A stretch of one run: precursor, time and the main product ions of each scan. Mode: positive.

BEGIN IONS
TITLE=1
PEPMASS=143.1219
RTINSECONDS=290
112.023 999
113.028 614
115.051 258
126.041 176
103.053 153
98.002 141
99.025 139
114.039 129
91.048 77
102.049 65
140.054 61
127.029 34
116.078 30
END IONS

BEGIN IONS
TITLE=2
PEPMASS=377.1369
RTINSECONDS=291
358.177 999
287.101 484
288.103 458
377.141 420
269.093 173
270.153 163
340.169 141
375.134 141
360.173 137
303.055 135
313.204 118
333.091 118
136.078 114
316.127 112
294.086 110
107.053 103
124.090 93
271.100 91
265.140 85
286.084 82
109.072 80
289.106 80
355.325 80
263.956 76
98.062 74
120.083 74
334.106 74
108.100 72
146.047 72
331.089 72
341.158 72
353.119 70
278.988 65
251.078 63
272.039 63
359.170 63
END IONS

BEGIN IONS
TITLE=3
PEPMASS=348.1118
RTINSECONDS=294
94.042 999
117.050 784
304.119 702
330.136 619
267.177 545
333.161 529
123.075 462
332.123 438
124.063 421
289.119 380
126.038 371
108.039 363
92.045 355
115.046 347
130.077 347
328.126 322
113.008 314
346.127 314
310.133 306
331.090 289
105.069 264
285.202 256
286.066 248
334.125 248
95.050 239
326.050 215
281.127 206
122.060 198
283.146 190
280.121 182
303.212 157
329.085 157
302.121 149
113.085 140
338.062 124
286.281 107
END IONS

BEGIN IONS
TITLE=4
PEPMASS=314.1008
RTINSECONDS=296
295.094 999
312.151 828
111.044 736
119.027 723
137.069 697
268.076 684
139.102 670
130.069 657
118.988 631
122.063 631
140.032 618
296.079 618
277.083 578
269.103 565
271.037 565
266.040 526
300.061 526
94.039 513
162.051 500
283.034 500
298.126 500
280.172 473
269.035 460
113.052 434
290.012 434
297.086 434
312.335 434
289.033 421
96.050 408
297.239 394
310.106 394
279.016 381
279.081 381
150.072 368
265.084 329
281.169 329
END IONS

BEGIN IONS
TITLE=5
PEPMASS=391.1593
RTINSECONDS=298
288.114 999
269.082 197
270.102 154
289.130 133
149.031 128
287.112 118
121.038 102
122.064 69
263.119 65
105.067 61
277.094 60
311.091 60
110.077 58
109.044 55
309.070 55
120.127 52
299.137 52
91.053 51
325.062 51
373.062 51
327.167 50
181.114 47
373.356 47
103.050 46
127.931 46
272.106 46
340.198 46
355.130 46
389.135 46
141.112 43
271.090 43
354.196 43
329.088 42
279.157 41
363.180 38
162.065 37
END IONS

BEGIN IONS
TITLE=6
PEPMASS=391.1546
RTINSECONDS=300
288.115 999
269.099 285
270.102 262
287.105 246
149.027 142
289.112 118
271.108 52
121.026 50
94.061 46
345.218 45
109.074 44
330.104 44
92.049 39
299.082 38
352.043 36
280.130 35
373.163 33
131.080 32
290.118 32
297.096 32
329.170 32
137.061 31
326.142 31
END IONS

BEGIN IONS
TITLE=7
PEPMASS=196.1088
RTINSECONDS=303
91.052 999
137.063 789
119.052 159
92.057 130
107.061 78
109.076 52
98.057 39
104.049 38
120.055 34
129.050 34
124.116 33
106.056 33
138.070 31
117.061 30
END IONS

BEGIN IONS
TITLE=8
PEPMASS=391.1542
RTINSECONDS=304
288.110 999
137.065 385
270.111 310
269.096 296
119.050 287
287.106 206
91.054 155
289.116 144
121.041 68
351.064 64
271.100 63
196.100 54
123.074 53
149.025 51
301.022 38
389.183 35
316.082 31
94.064 31
END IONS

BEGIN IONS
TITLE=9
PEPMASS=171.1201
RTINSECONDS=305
98.096 999
97.062 633
126.088 340
114.097 211
99.073 121
100.075 116
115.126 97
144.118 97
137.013 92
111.081 85
95.041 80
93.063 78
107.057 78
96.028 63
115.054 63
86.089 41
END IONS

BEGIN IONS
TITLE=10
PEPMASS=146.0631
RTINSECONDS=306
113.033 999
146.066 643
91.048 387
104.061 261
115.022 249
116.068 182
106.074 174
117.058 174
89.036 158
102.045 158
114.040 138
129.061 130
92.060 103
118.066 63
127.043 63
112.018 39
116.848 36
END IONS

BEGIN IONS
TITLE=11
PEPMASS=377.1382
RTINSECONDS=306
288.113 999
287.107 547
269.096 367
377.138 346
270.099 224
289.115 145
358.174 66
98.093 57
136.078 56
359.184 37
124.082 35
271.105 31
END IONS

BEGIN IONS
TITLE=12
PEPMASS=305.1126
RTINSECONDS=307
305.110 999
277.112 341
110.057 80
278.122 66
279.114 59
122.072 51
123.078 50
286.186 46
287.125 46
111.023 41
113.024 36
138.034 35
303.135 33
124.080 32
302.034 31
285.130 30
287.259 30
288.135 30
121.070 29
149.023 29
94.073 28
152.162 28
113.999 27
260.076 27
150.018 27
117.061 24
217.099 23
132.048 23
97.007 21
115.060 20
259.128 18
262.070 18
289.279 18
285.224 16
134.097 14
END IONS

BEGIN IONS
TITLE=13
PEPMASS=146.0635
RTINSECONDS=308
146.064 999
118.064 224
91.055 215
104.051 186
113.032 181
117.057 177
92.056 166
128.057 121
115.027 88
116.058 48
89.034 46
112.016 40
111.106 33
115.942 30
109.105 28
92.958 27
127.042 25
90.012 20
119.058 17
114.036 15
90.069 13
END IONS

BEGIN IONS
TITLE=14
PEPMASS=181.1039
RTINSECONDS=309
121.071 999
91.049 495
93.064 473
103.048 318
122.068 211
97.968 180
115.054 113
134.091 113
130.072 111
96.078 98
153.108 87
109.084 84
105.062 75
104.068 71
106.099 69
94.073 64
93.955 31
END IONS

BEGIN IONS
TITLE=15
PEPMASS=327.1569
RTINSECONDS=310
327.157 999
267.131 387
115.061 329
120.036 325
141.061 279
325.145 279
310.127 252
101.058 240
137.080 221
190.106 209
311.096 209
144.074 201
292.128 201
116.074 197
139.124 194
132.047 186
261.017 178
291.166 174
283.084 170
94.060 166
108.107 166
98.055 163
121.070 163
288.081 163
119.080 159
132.105 159
269.152 155
307.091 155
114.041 151
306.038 151
110.085 147
133.072 147
125.113 143
259.116 143
279.032 143
98.108 139
END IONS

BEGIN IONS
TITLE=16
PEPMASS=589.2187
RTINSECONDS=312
391.157 999
437.128 585
288.108 514
392.165 458
270.099 442
460.140 331
269.086 279
289.097 239
287.112 210
327.155 177
420.149 172
359.095 168
331.089 165
453.190 156
458.141 154
401.100 150
378.072 139
438.129 127
456.541 125
107.088 118
393.134 116
397.108 116
313.010 107
320.147 105
358.083 105
461.147 105
271.109 103
361.151 103
365.016 103
551.139 101
539.113 98
386.104 96
422.149 96
388.035 94
185.035 92
313.096 92
END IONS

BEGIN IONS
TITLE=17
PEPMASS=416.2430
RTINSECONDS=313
91.050 999
309.062 835
120.074 805
326.064 805
357.094 760
107.049 731
369.147 716
351.186 671
98.098 656
110.063 656
397.142 611
112.114 597
138.062 597
284.186 582
268.169 567
375.165 567
132.087 552
398.047 552
108.052 537
294.101 537
377.089 537
389.116 537
398.293 537
400.325 537
109.032 522
381.096 522
397.263 522
289.137 507
222.129 492
385.156 492
214.177 477
380.071 477
396.183 462
154.090 432
358.222 432
342.103 417
END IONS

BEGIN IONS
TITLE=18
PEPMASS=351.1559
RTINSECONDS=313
319.119 999
351.152 823
121.067 671
271.042 500
289.049 402
286.127 367
320.129 359
311.057 324
134.085 211
195.139 211
96.038 207
287.114 207
301.111 207
349.167 207
110.070 203
275.119 187
103.050 180
316.034 176
95.053 172
101.056 172
291.143 172
308.075 168
145.095 164
329.076 164
334.126 160
310.115 156
322.253 156
331.138 156
123.055 152
269.037 152
331.051 152
278.993 148
267.094 144
332.311 144
254.088 140
332.151 140
END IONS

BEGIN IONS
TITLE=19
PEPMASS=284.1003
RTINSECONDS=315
282.181 999
267.147 958
108.084 712
107.095 657
122.079 630
139.061 575
93.056 561
98.012 561
102.049 561
105.054 506
110.063 493
94.056 479
268.108 479
265.087 465
72.074 452
117.067 452
251.142 438
266.015 438
271.235 438
269.093 356
113.034 301
120.066 274
272.883 151
END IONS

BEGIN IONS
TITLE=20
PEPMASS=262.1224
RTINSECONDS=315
91.051 999
260.143 318
103.054 254
92.053 237
130.070 129
104.051 93
120.078 88
107.051 86
97.011 78
94.059 62
131.067 57
119.086 52
156.062 43
206.971 41
245.089 40
106.079 39
175.090 38
126.104 36
115.065 33
132.061 32
123.078 31
134.063 31
146.066 31
END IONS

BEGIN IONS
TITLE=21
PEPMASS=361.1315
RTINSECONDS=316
123.076 999
121.061 799
361.133 760
122.065 722
105.036 522
342.167 419
343.087 354
359.262 342
317.125 316
343.173 309
119.045 297
261.209 290
315.151 284
345.142 277
281.101 271
151.034 264
359.066 258
285.984 251
136.029 245
307.081 245
320.149 245
107.070 239
321.133 239
108.088 226
232.172 219
324.227 213
257.043 206
319.058 206
225.161 193
290.176 193
296.159 187
320.000 187
300.227 180
307.248 180
120.088 174
266.072 174
END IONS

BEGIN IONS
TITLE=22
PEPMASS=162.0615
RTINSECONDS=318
105.072 999
106.065 565
116.052 497
120.044 386
89.037 343
109.085 256
133.048 236
90.024 193
94.031 140
107.059 140
117.067 116
115.044 92
121.127 77
119.977 63
END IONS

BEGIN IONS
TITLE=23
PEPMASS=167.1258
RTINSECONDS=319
109.071 999
99.050 768
108.080 692
91.049 658
107.071 529
123.088 393
105.037 376
113.112 350
95.058 341
89.031 307
122.074 307
149.106 290
115.042 273
137.958 256
129.062 239
137.108 230
94.042 213
97.078 188
98.052 77
END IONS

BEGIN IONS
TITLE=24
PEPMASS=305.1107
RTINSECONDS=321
305.112 999
277.113 464
278.115 90
123.082 67
260.082 41
110.072 36
122.067 33
111.029 31
287.132 22
303.134 18
288.187 16
286.114 15
97.009 15
108.054 15
107.048 15
116.051 14
END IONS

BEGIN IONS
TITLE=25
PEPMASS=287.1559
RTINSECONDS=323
271.107 999
123.081 174
103.051 172
122.068 160
110.065 128
139.101 128
95.050 112
106.065 89
251.014 87
108.067 85
121.093 85
285.154 83
215.060 81
262.100 81
105.077 77
272.193 77
104.076 70
140.090 66
211.085 62
261.115 60
269.124 60
285.315 58
130.086 56
284.162 56
182.111 48
END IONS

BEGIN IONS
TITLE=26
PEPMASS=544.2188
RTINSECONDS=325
283.108 999
284.105 838
285.111 104
261.125 34
END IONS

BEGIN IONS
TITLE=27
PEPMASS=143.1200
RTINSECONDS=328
113.036 999
112.020 507
126.028 274
85.004 111
114.032 105
102.032 92
111.928 40
112.961 34
END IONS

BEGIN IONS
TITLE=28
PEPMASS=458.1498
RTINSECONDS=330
261.128 999
430.152 988
107.048 975
412.150 580
356.087 529
394.126 459
310.096 360
262.123 295
351.130 287
370.110 242
309.120 236
369.084 210
288.039 201
399.129 199
136.090 196
324.182 175
122.069 172
114.973 169
385.128 164
435.182 161
317.139 158
121.077 150
286.061 148
287.178 148
326.190 145
439.159 145
311.059 140
109.051 132
287.083 132
270.046 129
291.261 129
428.152 129
137.062 126
293.193 126
265.145 118
266.048 118
END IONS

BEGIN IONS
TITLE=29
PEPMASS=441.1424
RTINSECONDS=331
413.144 999
312.061 510
436.194 335
271.042 329
261.128 280
439.165 263
98.061 206
379.109 203
271.124 200
289.042 195
422.211 192
424.195 183
284.064 149
101.966 146
311.184 146
356.104 146
91.055 137
117.040 137
290.089 135
344.138 135
426.196 132
330.017 123
339.096 123
412.117 123
369.071 120
314.131 117
407.083 117
257.964 115
264.056 115
319.268 115
342.107 112
361.072 112
421.230 112
269.163 109
375.147 109
262.130 106
END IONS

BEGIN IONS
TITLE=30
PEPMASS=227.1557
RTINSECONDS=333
114.092 999
125.075 781
98.049 632
91.051 471
94.062 445
99.060 430
104.057 419
115.104 336
151.046 331
139.056 274
143.084 238
103.051 233
128.062 223
167.092 223
86.092 212
131.077 207
115.051 191
141.064 191
97.968 186
153.057 186
157.084 186
112.023 181
113.109 176
121.067 171
126.033 171
127.045 171
113.006 166
134.086 160
119.956 140
104.947 129
130.067 129
110.054 124
105.052 72
133.073 57
96.037 41
132.887 31
END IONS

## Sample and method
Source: Micromonospora aurantiaca
Acquired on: micrOTOF-Q II
Preparation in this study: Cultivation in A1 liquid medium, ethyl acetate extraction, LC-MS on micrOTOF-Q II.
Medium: A1 liquid medium
Extract: ethyl acetate
Material: culture extract
Study: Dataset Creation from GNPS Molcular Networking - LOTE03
